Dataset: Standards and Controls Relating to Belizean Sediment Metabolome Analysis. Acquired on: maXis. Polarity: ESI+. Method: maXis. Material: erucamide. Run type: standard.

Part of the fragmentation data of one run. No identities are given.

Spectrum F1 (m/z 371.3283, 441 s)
268.263[999] / 269.268[139] / 317.999[40] / 330.845[40] / 371.331[198]

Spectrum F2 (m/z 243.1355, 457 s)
126.075[119] / 202.113[99] / 207.140[84] / 236.861[94] / 239.013[89] / 243.133[999]

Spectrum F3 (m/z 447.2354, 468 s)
157.014[42] / 167.059[82] / 210.016[53] / 219.134[58] / 220.859[32] / 241.011[95] / 270.929[58] / 277.941[50] / 309.130[160] / 310.131[121] / 317.063[58] / 338.673[55] / 343.816[42] / 362.120[42] / 365.839[53] / 402.237[29] / 403.144[60] / 409.090[58] / 409.848[45] / 413.780[50] / 427.761[53] / 429.088[58] / 429.261[29] / 430.223[50] / 436.779[68] / 443.994[55] / 445.008[42] / 447.235[999]

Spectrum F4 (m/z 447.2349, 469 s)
96.922[45] / 129.053[48] / 168.860[45] / 263.126[69] / 280.025[41] / 280.076[36] / 292.140[38] / 309.133[112] / 321.876[45] / 337.111[55] / 342.016[29] / 367.926[50] / 393.187[33] / 408.751[33] / 409.959[31] / 425.186[53] / 445.333[41] / 447.235[999]

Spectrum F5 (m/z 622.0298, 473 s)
82.942[100] / 161.940[82] / 162.998[104] / 189.959[90] / 217.912[75] / 226.996[79] / 227.927[79] / 241.126[72] / 248.164[61] / 248.797[82] / 266.814[61] / 270.943[68] / 272.902[57] / 274.806[64] / 274.931[57] / 285.994[118] / 329.958[68] / 357.937[64] / 380.783[122] / 393.985[64] / 395.963[72] / 400.057[57] / 435.988[72] / 447.187[61] / 455.970[61] / 494.591[61] / 601.985[75] / 622.031[999]

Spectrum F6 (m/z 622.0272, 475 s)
82.929[62] / 162.039[55] / 225.926[102] / 227.902[62] / 229.936[62] / 260.811[80] / 267.944[58] / 287.950[66] / 333.949[58] / 396.736[62] / 415.958[55] / 475.936[58] / 478.886[77] / 501.763[73] / 539.986[120] / 546.024[91] / 548.642[55] / 548.690[62] / 573.993[91] / 585.019[62] / 588.119[128] / 599.699[62] / 622.023[999]

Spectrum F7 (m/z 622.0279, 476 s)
80.949[112] / 229.084[82] / 237.951[155] / 266.929[95] / 272.936[77] / 274.906[82] / 317.940[69] / 333.947[90] / 349.954[86] / 369.969[69] / 381.005[151] / 421.866[90] / 434.771[86] / 451.936[69] / 465.770[103] / 465.822[77] / 468.875[90] / 476.006[134] / 483.029[82] / 486.087[73] / 487.977[108] / 498.784[69] / 510.007[103] / 540.002[142] / 540.038[90] / 588.984[95] / 595.433[82] / 622.028[999]

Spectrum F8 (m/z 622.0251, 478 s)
186.961[63] / 194.012[57] / 197.089[111] / 204.090[104] / 206.974[76] / 259.165[63] / 309.199[66] / 333.932[89] / 351.960[57] / 369.211[76] / 385.793[63] / 386.944[60] / 391.969[111] / 417.831[60] / 423.029[60] / 455.153[66] / 455.977[70] / 456.861[63] / 475.989[107] / 479.836[82] / 485.021[73] / 487.934[82] / 516.755[66] / 539.995[107] / 541.007[73] / 546.594[63] / 560.955[114] / 622.030[999]

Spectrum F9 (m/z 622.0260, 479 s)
152.052[85] / 177.057[82] / 191.956[70] / 198.991[58] / 245.937[70] / 247.932[140] / 267.916[67] / 267.953[67] / 269.930[53] / 289.018[88] / 292.924[64] / 315.148[50] / 328.756[70] / 344.987[64] / 358.083[85] / 374.983[93] / 393.974[76] / 467.937[88] / 477.987[47] / 488.910[64] / 488.982[50] / 489.943[47] / 501.238[117] / 538.807[61] / 542.816[82] / 588.994[50] / 600.305[55] / 622.030[999]

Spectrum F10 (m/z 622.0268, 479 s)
120.955[39] / 210.941[45] / 223.076[50] / 227.933[41] / 265.256[70] / 288.933[59] / 309.946[50] / 349.968[43] / 350.954[52] / 356.773[43] / 370.857[48] / 383.034[52] / 414.047[57] / 415.958[100] / 432.171[43] / 476.798[41] / 478.249[52] / 494.651[48] / 538.966[50] / 539.022[41] / 566.948[50] / 580.024[63] / 581.395[41] / 589.874[50] / 593.249[45] / 595.485[48] / 607.199[41] / 622.030[999]

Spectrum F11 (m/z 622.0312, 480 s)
245.939[55] / 265.946[69] / 269.928[69] / 271.047[55] / 299.928[100] / 321.926[55] / 351.960[89] / 392.947[79] / 393.974[96] / 394.978[103] / 412.690[69] / 413.973[65] / 425.875[55] / 426.684[100] / 455.975[93] / 457.160[38] / 458.990[69] / 477.993[79] / 481.882[58] / 485.766[62] / 511.867[45] / 512.787[124] / 534.179[58] / 535.105[55] / 539.995[161] / 599.008[51] / 622.031[999]

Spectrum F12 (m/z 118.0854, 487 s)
116.995[102] / 117.874[83] / 118.086[999] / 118.581[106]

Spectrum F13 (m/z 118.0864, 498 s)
76.934[100] / 118.086[999]

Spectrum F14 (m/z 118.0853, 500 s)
75.924[58] / 118.084[999]

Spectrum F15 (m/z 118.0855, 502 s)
76.928[114] / 94.942[51] / 111.022[103] / 118.084[999]

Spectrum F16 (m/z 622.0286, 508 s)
136.070[109] / 188.979[101] / 201.074[56] / 206.039[93] / 218.967[85] / 227.969[101] / 231.023[113] / 245.933[72] / 266.928[81] / 269.942[133] / 289.937[72] / 290.923[125] / 348.878[81] / 349.947[89] / 382.733[77] / 412.302[149] / 420.965[121] / 444.088[89] / 476.992[81] / 537.203[93] / 540.042[97] / 557.990[149] / 558.022[77] / 559.032[56] / 577.000[81] / 579.863[56] / 620.430[68] / 622.030[999]

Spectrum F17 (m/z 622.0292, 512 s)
81.070[102] / 210.921[102] / 229.913[98] / 268.945[63] / 274.920[98] / 284.945[102] / 285.907[75] / 285.946[63] / 331.954[47] / 337.107[87] / 345.781[75] / 351.956[63] / 393.976[90] / 413.982[67] / 424.968[59] / 513.122[75] / 534.895[43] / 550.067[51] / 550.971[67] / 561.026[126] / 566.149[51] / 601.071[67] / 622.030[999]

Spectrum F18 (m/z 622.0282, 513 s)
164.080[76] / 186.969[114] / 195.091[69] / 200.008[66] / 214.945[62] / 226.957[76] / 228.816[55] / 228.914[59] / 265.946[83] / 267.943[73] / 274.925[86] / 298.030[55] / 309.951[59] / 319.832[111] / 329.960[83] / 372.735[55] / 373.899[76] / 393.967[86] / 394.941[69] / 411.828[76] / 412.978[69] / 415.971[73] / 428.670[62] / 457.976[66] / 460.827[114] / 477.985[80] / 517.900[59] / 622.035[999]

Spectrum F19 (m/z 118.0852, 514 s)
117.053[69] / 117.940[135] / 117.954[166] / 118.086[999]

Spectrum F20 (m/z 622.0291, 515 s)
126.027[162] / 183.033[85] / 185.948[85] / 221.143[57] / 224.917[93] / 241.944[77] / 292.914[121] / 295.902[109] / 317.148[138] / 329.956[61] / 415.140[69] / 419.260[93] / 426.949[65] / 430.260[73] / 457.967[69] / 464.892[81] / 476.000[65] / 487.733[129] / 492.861[89] / 492.988[73] / 498.895[101] / 540.005[158] / 542.644[142] / 550.547[65] / 558.012[85] / 559.018[85] / 576.997[69] / 622.032[999]

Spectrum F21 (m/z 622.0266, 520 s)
80.948[91] / 125.989[88] / 173.081[75] / 229.934[75] / 231.106[68] / 245.937[65] / 246.981[62] / 268.005[78] / 287.949[62] / 290.903[68] / 308.766[62] / 312.775[124] / 318.933[72] / 328.745[62] / 374.731[62] / 380.716[75] / 382.774[98] / 396.921[78] / 414.961[81] / 416.981[88] / 428.721[75] / 440.659[65] / 477.987[68] / 540.272[62] / 557.011[68] / 581.012[72] / 619.095[101] / 622.029[999]

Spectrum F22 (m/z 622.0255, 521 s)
125.991[98] / 158.018[62] / 171.009[95] / 186.960[62] / 212.921[56] / 223.958[48] / 226.971[56] / 228.908[48] / 229.916[51] / 246.918[59] / 259.819[84] / 267.943[48] / 300.715[65] / 301.207[53] / 311.949[70] / 316.950[76] / 331.951[62] / 393.166[101] / 393.953[56] / 522.818[53] / 530.752[53] / 540.004[95] / 589.720[51] / 590.528[62] / 598.882[67] / 614.920[51] / 620.082[62] / 622.030[999]

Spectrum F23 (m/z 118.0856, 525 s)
94.939[53] / 118.086[999]

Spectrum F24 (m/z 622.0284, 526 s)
96.920[79] / 148.964[122] / 167.938[66] / 203.991[53] / 216.100[92] / 230.931[92] / 245.932[82] / 274.931[53] / 308.766[59] / 327.960[56] / 329.954[76] / 350.854[89] / 378.770[53] / 385.287[59] / 414.953[79] / 417.268[92] / 424.683[76] / 442.733[69] / 448.927[95] / 457.056[82] / 475.979[56] / 477.998[174] / 506.001[56] / 506.808[56] / 558.021[102] / 579.035[66] / 582.816[112] / 622.025[999]

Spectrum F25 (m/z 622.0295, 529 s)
225.918[78] / 233.183[58] / 243.953[58] / 244.915[88] / 289.948[98] / 306.767[54] / 309.950[71] / 310.759[88] / 332.892[54] / 341.127[71] / 367.911[71] / 389.002[75] / 395.260[71] / 416.819[58] / 430.718[75] / 433.732[64] / 455.983[125] / 459.929[71] / 473.135[61] / 483.364[54] / 500.698[64] / 503.380[78] / 528.675[61] / 538.131[54] / 540.003[146] / 541.009[68] / 563.719[78] / 622.027[999]

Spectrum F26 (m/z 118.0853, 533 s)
117.092[46] / 117.960[190] / 118.086[999] / 118.121[63]

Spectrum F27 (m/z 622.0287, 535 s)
80.944[73] / 184.962[62] / 205.979[102] / 225.151[91] / 227.927[131] / 245.936[73] / 272.914[87] / 285.954[77] / 291.939[66] / 299.065[73] / 306.945[102] / 349.962[69] / 391.977[69] / 415.986[77] / 429.825[77] / 453.128[102] / 456.989[66] / 457.118[77] / 466.875[69] / 477.002[128] / 499.999[73] / 506.119[66] / 538.990[91] / 567.943[73] / 576.910[84] / 584.029[95] / 619.440[95] / 622.028[999]

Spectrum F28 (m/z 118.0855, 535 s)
79.017[42] / 115.053[91] / 118.086[999]

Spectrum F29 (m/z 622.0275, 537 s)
158.965[70] / 183.947[101] / 243.139[98] / 247.228[89] / 250.802[108] / 266.925[89] / 287.949[86] / 290.926[149] / 308.764[60] / 334.936[124] / 340.291[63] / 358.286[108] / 415.956[57] / 440.657[70] / 477.990[92] / 497.764[70] / 514.677[70] / 516.989[67] / 522.959[70] / 529.060[63] / 560.817[101] / 566.585[63] / 581.138[70] / 582.929[67] / 587.767[57] / 619.429[76] / 620.513[70] / 622.025[999]

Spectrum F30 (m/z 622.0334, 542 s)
125.031[61] / 138.906[65] / 169.159[85] / 194.969[88] / 225.945[85] / 241.951[75] / 245.935[65] / 247.935[61] / 253.140[71] / 312.932[68] / 351.008[65] / 352.937[78] / 373.961[71] / 380.876[71] / 383.874[65] / 392.058[65] / 410.814[105] / 413.972[102] / 425.037[78] / 452.997[78] / 477.782[82] / 501.240[68] / 515.119[65] / 524.017[71] / 540.006[75] / 558.030[78] / 620.451[75] / 622.027[999]

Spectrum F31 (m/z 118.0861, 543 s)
117.104[77] / 117.958[109] / 118.049[186] / 118.085[999]

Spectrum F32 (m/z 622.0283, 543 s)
115.981[78] / 156.999[67] / 169.119[65] / 185.950[57] / 198.906[52] / 208.852[47] / 223.934[75] / 226.184[78] / 228.122[57] / 228.902[101] / 231.866[60] / 241.941[67] / 245.944[83] / 267.943[49] / 268.200[67] / 289.955[104] / 322.246[47] / 388.720[67] / 390.876[49] / 413.980[47] / 432.692[47] / 494.691[49] / 513.947[67] / 529.149[83] / 558.998[49] / 570.808[60] / 575.488[49] / 622.030[999]

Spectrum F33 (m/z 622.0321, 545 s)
80.947[84] / 173.076[65] / 209.172[91] / 224.934[76] / 261.009[73] / 290.926[87] / 304.002[102] / 331.947[91] / 340.913[76] / 350.959[76] / 398.963[76] / 403.860[98] / 410.693[102] / 412.853[73] / 441.979[94] / 453.220[84] / 454.685[84] / 478.970[65] / 488.848[62] / 518.019[87] / 525.731[84] / 540.024[62] / 551.162[105] / 562.300[65] / 567.047[65] / 619.431[127] / 619.574[65] / 622.033[999]

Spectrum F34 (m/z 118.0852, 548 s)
76.934[93] / 100.074[97] / 118.085[999]

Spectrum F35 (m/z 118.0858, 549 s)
106.522[118] / 118.086[999]

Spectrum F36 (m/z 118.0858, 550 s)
94.937[121] / 118.085[999]

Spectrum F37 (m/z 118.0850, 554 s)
94.943[54] / 118.086[999]

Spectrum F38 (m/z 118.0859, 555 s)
117.103[79] / 117.959[230] / 118.086[999] / 118.213[45]

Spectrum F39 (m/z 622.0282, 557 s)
212.920[66] / 217.097[56] / 243.946[69] / 342.888[86] / 356.838[56] / 363.860[66] / 379.716[43] / 393.972[53] / 413.975[49] / 436.033[49] / 438.693[69] / 442.893[69] / 443.716[56] / 458.337[69] / 466.869[59] / 476.003[46] / 525.806[46] / 537.722[69] / 554.575[122] / 569.789[73] / 581.191[79] / 602.768[46] / 616.671[76] / 618.431[86] / 619.455[69] / 619.511[56] / 620.509[59] / 622.026[999]

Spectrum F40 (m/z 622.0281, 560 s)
170.862[92] / 216.010[92] / 229.032[87] / 232.956[79] / 250.912[79] / 266.827[67] / 267.944[137] / 273.953[71] / 297.922[100] / 314.948[79] / 324.732[92] / 335.010[117] / 362.241[100] / 384.715[75] / 386.190[96] / 388.699[67] / 411.962[87] / 413.964[100] / 432.672[79] / 434.845[133] / 492.235[79] / 540.017[154] / 561.631[133] / 566.858[96] / 582.985[92] / 591.685[83] / 619.435[137] / 622.028[999]

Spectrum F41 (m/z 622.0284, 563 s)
109.992[80] / 206.966[90] / 224.931[90] / 250.928[104] / 269.945[73] / 284.905[76] / 291.965[76] / 300.999[111] / 304.935[76] / 310.007[83] / 327.194[76] / 351.954[162] / 375.889[76] / 391.977[111] / 415.981[66] / 436.013[62] / 448.811[83] / 457.974[121] / 459.955[62] / 512.302[93] / 516.541[80] / 548.200[62] / 578.654[66] / 583.698[93] / 609.192[66] / 619.436[100] / 619.547[66] / 622.028[999]

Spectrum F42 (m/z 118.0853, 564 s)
113.016[96] / 118.086[999]

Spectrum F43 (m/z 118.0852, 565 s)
77.022[47] / 104.939[106] / 108.018[70] / 112.952[64] / 118.086[999]

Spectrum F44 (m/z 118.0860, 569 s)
76.935[91] / 118.085[999]

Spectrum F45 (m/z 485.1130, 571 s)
153.056[43] / 168.038[97] / 169.054[51] / 196.975[39] / 225.997[84] / 226.044[49] / 227.037[41] / 284.049[51] / 297.073[43] / 301.055[130] / 311.035[31] / 316.782[47] / 328.696[56] / 336.881[45] / 355.240[35] / 358.061[37] / 386.714[54] / 392.314[43] / 405.850[62] / 413.860[37] / 431.100[23] / 434.893[68] / 485.109[999]

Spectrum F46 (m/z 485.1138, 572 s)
101.003[30] / 210.051[35] / 223.946[32] / 224.068[39] / 225.059[60] / 229.024[69] / 266.017[49] / 268.999[34] / 283.020[42] / 287.001[35] / 299.080[50] / 300.059[60] / 306.009[55] / 357.066[37] / 361.033[42] / 374.095[49] / 375.195[30] / 375.873[50] / 377.208[35] / 402.080[30] / 412.964[39] / 435.953[35] / 442.001[32] / 465.384[50] / 465.921[34] / 467.119[57] / 467.348[45] / 485.113[999]

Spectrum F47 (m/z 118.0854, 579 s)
76.934[120] / 118.085[999]

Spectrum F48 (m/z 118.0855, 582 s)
117.954[482] / 118.086[999]

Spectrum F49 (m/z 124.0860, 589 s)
93.951[79] / 106.035[79] / 124.088[999]

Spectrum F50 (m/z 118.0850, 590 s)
76.934[108] / 118.085[999]

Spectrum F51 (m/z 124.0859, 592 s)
123.089[79] / 123.830[103] / 124.086[999]
